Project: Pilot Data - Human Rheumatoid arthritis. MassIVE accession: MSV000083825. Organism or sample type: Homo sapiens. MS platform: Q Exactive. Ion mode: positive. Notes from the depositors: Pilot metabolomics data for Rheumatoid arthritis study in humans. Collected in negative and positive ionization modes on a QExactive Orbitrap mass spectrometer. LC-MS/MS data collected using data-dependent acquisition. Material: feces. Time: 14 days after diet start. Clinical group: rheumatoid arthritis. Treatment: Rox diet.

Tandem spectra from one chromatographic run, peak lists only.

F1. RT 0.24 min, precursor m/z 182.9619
```text
86.9927	0.020
105.0033	0.036
116.9882	0.081
134.9988	0.864
144.9832	0.058
153.0094	0.645
162.9938	1.000
172.9780	0.133
```

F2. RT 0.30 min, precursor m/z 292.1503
```text
70.0655	1.000
84.0809	0.029
112.0869	0.592
292.1505	0.149
```

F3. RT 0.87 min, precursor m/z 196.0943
```text
70.0655	0.106
83.0853	0.055
84.0810	0.060
126.0916	0.091
150.0915	0.078
179.1263	0.094
196.0946	1.000
```

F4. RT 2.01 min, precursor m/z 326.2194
```text
70.0654	0.071
72.0811	0.079
84.0810	0.154
86.0964	0.193
110.0713	0.063
120.0807	0.159
129.1022	0.123
136.0758	0.068
179.1289	0.189
181.1442	0.092
197.1401	0.108
242.1610	0.102
248.0905	0.052
326.2184	1.000
```

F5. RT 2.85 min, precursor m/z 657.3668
```text
70.0655	0.131
72.0811	0.088
84.0812	0.043
86.0965	0.116
110.0712	0.061
120.0804	0.083
136.0765	0.050
177.1827	0.058
601.6431	0.052
657.3669	1.000
```

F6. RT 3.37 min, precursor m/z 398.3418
```text
83.0855	0.083
86.0967	0.126
88.9397	0.063
126.0914	0.147
166.0865	0.156
167.0892	0.132
273.1305	0.106
274.1008	0.070
292.1760	0.083
398.3412	1.000
```

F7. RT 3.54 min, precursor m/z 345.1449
```text
55.0548	0.036
83.0857	0.078
83.9129	0.036
84.0808	0.058
126.0915	0.071
133.0657	0.037
138.0552	0.129
151.0393	0.044
162.0917	0.063
166.0501	0.088
180.1024	0.140
213.1030	0.039
277.0786	0.042
281.1286	0.058
309.9610	0.038
317.1496	0.082
327.1333	0.046
327.1695	0.041
345.1447	1.000
```

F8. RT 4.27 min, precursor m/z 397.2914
```text
51.0162	0.045
87.0401	0.057
90.8638	0.058
97.0658	0.054
135.1165	0.053
145.1016	0.062
149.1336	0.071
272.1292	0.173
397.2904	1.000
```

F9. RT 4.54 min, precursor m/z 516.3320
```text
97.0054	0.046
110.0603	0.075
128.0707	0.172
149.9373	0.049
169.1734	0.061
312.7861	0.052
447.2439	0.079
465.2558	0.122
498.3228	0.116
516.3270	1.000
```

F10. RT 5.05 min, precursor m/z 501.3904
```text
142.9390	0.215
457.3300	0.056
501.3967	1.000
```

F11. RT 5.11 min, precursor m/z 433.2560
```text
81.0700	0.102
94.0612	0.061
95.0857	0.101
105.0700	0.056
296.2128	0.068
433.2529	1.000
```

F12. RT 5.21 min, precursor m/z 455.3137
```text
51.9185	0.055
74.9087	0.062
81.0696	0.060
95.0857	0.124
107.0854	0.088
121.1015	0.095
133.1014	0.067
135.1169	0.093
176.0555	0.108
191.1799	0.122
202.1202	0.068
401.7079	0.075
455.3141	1.000
```

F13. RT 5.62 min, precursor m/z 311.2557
```text
57.9319	0.060
67.0546	0.082
81.0701	0.110
95.0856	0.138
109.1015	0.078
124.0651	0.065
197.7792	0.072
311.2549	1.000
```

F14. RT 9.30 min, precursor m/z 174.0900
```text
92.0369	0.186
102.8728	0.066
110.1190	0.067
133.0635	0.328
174.0900	1.000
```

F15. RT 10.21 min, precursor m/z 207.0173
```text
115.9641	1.000
116.9718	0.048
124.0868	0.031
133.9746	0.426
148.0868	0.022
156.9907	0.055
165.1135	0.042
165.9910	0.093
184.0015	0.184
```
